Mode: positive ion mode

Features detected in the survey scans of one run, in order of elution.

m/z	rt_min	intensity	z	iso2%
585.372	2.52	9.5e3	1	-
293.190	2.52	4.0e3	-	-
407.222	2.53	9.0e3	-	-
272.933	2.53	6.4e3	-	-
523.236	2.53	5.8e3	3	-
147.036	2.53	3.7e3	-	-
452.913	2.53	7.5e3	3	-
392.676	2.53	5.7e3	-	-
765.368	2.53	5.6e3	2	-
392.927	2.53	5.3e3	-	-
167.549	2.53	4.4e3	-	-
534.254	2.53	3.1e3	-	-
295.128	2.54	1.5e4	-	-
263.138	2.54	3.3e3	-	-
529.308	2.54	3.0e3	-	-
453.727	2.54	8.9e3	-	-
560.258	2.54	4.3e3	3	-
166.087	2.54	4.0e3	-	-
424.170	2.55	7.4e3	1	-
236.070	2.55	4.1e3	-	-
130.159	2.55	3.6e3	-	-
820.905	2.55	3.2e3	2	-
453.979	2.56	6.9e3	-	-
257.975	2.56	4.5e3	-	-
396.174	2.56	4.2e3	-	-
365.156	2.56	3.8e3	-	-
309.810	2.56	3.5e3	-	-
585.293	2.56	3.2e3	-	-
344.227	2.56	1.5e4	-	-
298.040	2.56	4.9e3	-	-
366.165	2.56	4.3e3	-	-
600.116	2.56	3.9e3	-	-
445.238	2.56	3.3e3	-	-
653.329	2.57	4.9e3	1	-
637.643	2.57	4.4e3	3	-
532.652	2.57	4.4e3	-	-
644.968	2.57	3.2e3	-	-
372.220	2.58	5.1e3	2	-
231.910	2.58	4.7e3	-	-
257.979	2.58	4.2e3	-	-
547.316	2.58	3.1e3	-	-
358.197	2.58	9.8e3	-	-
472.287	2.58	3.9e3	-	-
236.073	2.58	3.7e3	-	-
246.170	2.59	1.8e4	-	-
564.318	2.59	1.2e4	2	-
295.166	2.59	7.5e3	-	-
718.927	2.59	4.4e3	-	-
719.214	2.59	4.2e3	-	-
838.747	2.59	3.9e3	-	-
627.997	2.60	1.5e4	-	-
627.832	2.60	1.5e4	3	-
753.392	2.60	9.3e3	-	-
628.327	2.60	7.8e3	-	-
753.593	2.60	6.5e3	-	-
538.716	2.60	3.9e3	-	-
652.329	2.60	3.5e3	-	-
660.485	2.60	2.2e4	1	-
578.556	2.60	2.0e4	-	-
770.400	2.60	1.8e4	1	-
924.876	2.60	1.7e4	-	-
791.741	2.60	1.7e4	1	-
661.347	2.60	1.4e4	-	-
924.477	2.60	1.4e4	1	-
679.643	2.60	1.4e4	-	-
925.077	2.60	1.2e4	-	-
798.408	2.60	1.1e4	-	-
950.688	2.60	1.1e4	-	-
538.434	2.60	1.0e4	-	-
776.891	2.60	8.5e3	3	-
538.568	2.60	7.9e3	-	-
594.813	2.60	7.8e3	-	-
798.231	2.60	7.7e3	3	-
538.280	2.60	7.6e3	-	-
452.729	2.60	7.5e3	2	-
753.189	2.60	7.4e3	-	-
578.805	2.60	6.8e3	-	-
932.270	2.60	6.6e3	-	-
925.276	2.60	6.4e3	-	-
684.491	2.60	6.1e3	-	-
834.082	2.60	6.1e3	-	-
745.514	2.60	5.8e3	-	-
684.782	2.60	5.7e3	-	-
538.140	2.60	5.4e3	-	-
666.053	2.60	5.3e3	-	-
932.464	2.60	5.2e3	-	-
958.274	2.60	4.3e3	-	-
666.476	2.60	4.3e3	-	-
932.665	2.60	4.2e3	-	-
752.993	2.60	4.2e3	-	-
706.084	2.60	4.1e3	-	-
798.068	2.60	3.9e3	-	-
713.363	2.60	3.8e3	-	-
703.936	2.60	3.7e3	-	-
699.790	2.60	3.6e3	-	-
745.938	2.60	3.6e3	-	-
753.797	2.60	3.5e3	-	-
774.404	2.60	3.4e3	-	-
716.088	2.60	3.1e3	-	-
783.561	2.60	3.0e3	-	-
